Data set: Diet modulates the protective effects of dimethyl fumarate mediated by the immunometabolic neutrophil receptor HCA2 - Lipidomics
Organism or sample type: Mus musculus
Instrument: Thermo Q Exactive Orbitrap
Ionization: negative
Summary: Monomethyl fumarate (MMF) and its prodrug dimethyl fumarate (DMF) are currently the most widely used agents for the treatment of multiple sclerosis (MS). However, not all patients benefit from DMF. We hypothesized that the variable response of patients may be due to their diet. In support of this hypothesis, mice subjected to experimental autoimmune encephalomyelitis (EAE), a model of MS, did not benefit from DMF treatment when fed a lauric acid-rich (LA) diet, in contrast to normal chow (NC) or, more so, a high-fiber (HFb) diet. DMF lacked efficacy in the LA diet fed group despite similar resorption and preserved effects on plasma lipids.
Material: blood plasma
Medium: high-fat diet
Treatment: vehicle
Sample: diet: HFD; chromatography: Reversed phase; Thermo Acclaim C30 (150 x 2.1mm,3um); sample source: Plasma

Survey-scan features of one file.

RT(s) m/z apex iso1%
480 972.4913 1.8e5 -
480 2618.6121 1.7e5 -
480 2471.6289 1.5e5 -
480 2546.5810 1.5e5 -
480 2650.5860 1.4e5 -
480 2663.6020 1.4e5 -
480 2571.6052 1.3e5 96
480 1836.0777 1.3e5 129
480 1937.0364 1.3e5 -
480 2607.6027 1.2e5 -
480 2729.5824 1.2e5 -
480 2639.5776 1.2e5 -
480 2602.6004 1.1e5 -
480 362.1665 1.1e5 -
480 1826.0814 1.0e5 -
480 2541.6118 9.7e4 -
480 2668.5770 8.9e4 -
483 1615.0775 8.0e5 100
483 1019.5099 7.0e5 51
483 1683.0577 4.6e5 85
483 968.5629 4.1e5 60
483 1087.4966 4.0e5 -
483 1751.0434 2.6e5 98
483 1869.0523 2.4e5 129
483 880.5326 2.0e5 -
483 1757.0775 2.0e5 89
483 1741.0314 1.8e5 -
483 1948.0478 1.2e5 -
483 1044.5396 1.2e5 -
483 1040.4810 1.1e5 -
486 762.5741 6.2e5 -
486 969.4936 5.7e5 59
486 684.5423 5.5e5 -
486 730.5484 5.1e5 -
486 1098.5101 4.7e5 61
486 823.5980 3.2e5 52
486 1166.4990 2.7e5 -
486 1155.4853 2.0e5 -
486 405.1890 2.0e5 -
486 1888.0297 1.1e5 -
490 1611.8190 3.1e5 -
490 906.5496 1.6e5 -
493 995.5111 5.2e5 -
493 909.5511 4.0e5 -
493 1063.4969 2.8e5 -
493 804.5190 2.8e5 -
493 805.5234 2.3e5 -
493 808.5138 2.0e5 -
493 778.5408 1.6e5 -
496 1004.5083 8.0e5 -
496 784.5511 4.5e5 46
496 1650.0961 4.1e5 -
496 1558.0989 3.2e5 -
496 1544.0912 2.6e5 78
496 844.5714 2.3e5 -
496 1786.0735 2.2e5 71
496 1720.0755 1.8e5 -
496 1612.0747 1.5e5 -
496 1828.0481 1.3e5 -
499 1221.7822 6.7e5 81
499 1122.5122 1.4e5 -
499 1810.0589 1.3e5 -
502 846.5298 7.4e5 48
502 1794.0991 4.7e5 42
502 1674.0927 3.6e5 123
502 1054.5238 3.5e5 -
502 1758.0916 3.3e5 57
502 1571.1049 3.2e5 68
502 810.5662 3.1e5 -
502 1595.1099 2.5e5 -
505 1503.1094 7.6e5 104
505 688.4925 7.2e5 55
505 791.5913 7.0e5 37
505 840.5329 6.1e5 56
505 1529.1271 5.1e5 82
505 737.5378 4.7e5 -
505 770.5113 4.7e5 -
505 602.4828 3.9e5 -
505 1620.1185 3.2e5 -
505 932.5644 2.9e5 -
505 996.4907 2.3e5 -
505 834.5661 2.3e5 -
505 780.5187 2.3e5 -
505 2440.6771 2.2e5 -
509 760.5570 7.7e5 -
509 2496.6566 4.3e5 -
509 1587.1077 4.1e5 40
509 867.5493 3.3e5 -
509 764.5562 2.4e5 -
509 2533.6643 1.6e5 -
513 690.5085 7.7e5 -
513 1750.1187 6.3e5 -
513 820.5717 5.8e5 59
513 1647.1285 4.7e5 125
513 1752.1271 4.0e5 -
513 1757.0854 3.3e5 -
513 1818.1091 2.4e5 -
513 2556.6690 2.1e5 -
513 2489.6903 1.8e5 -
513 908.5178 1.2e5 -
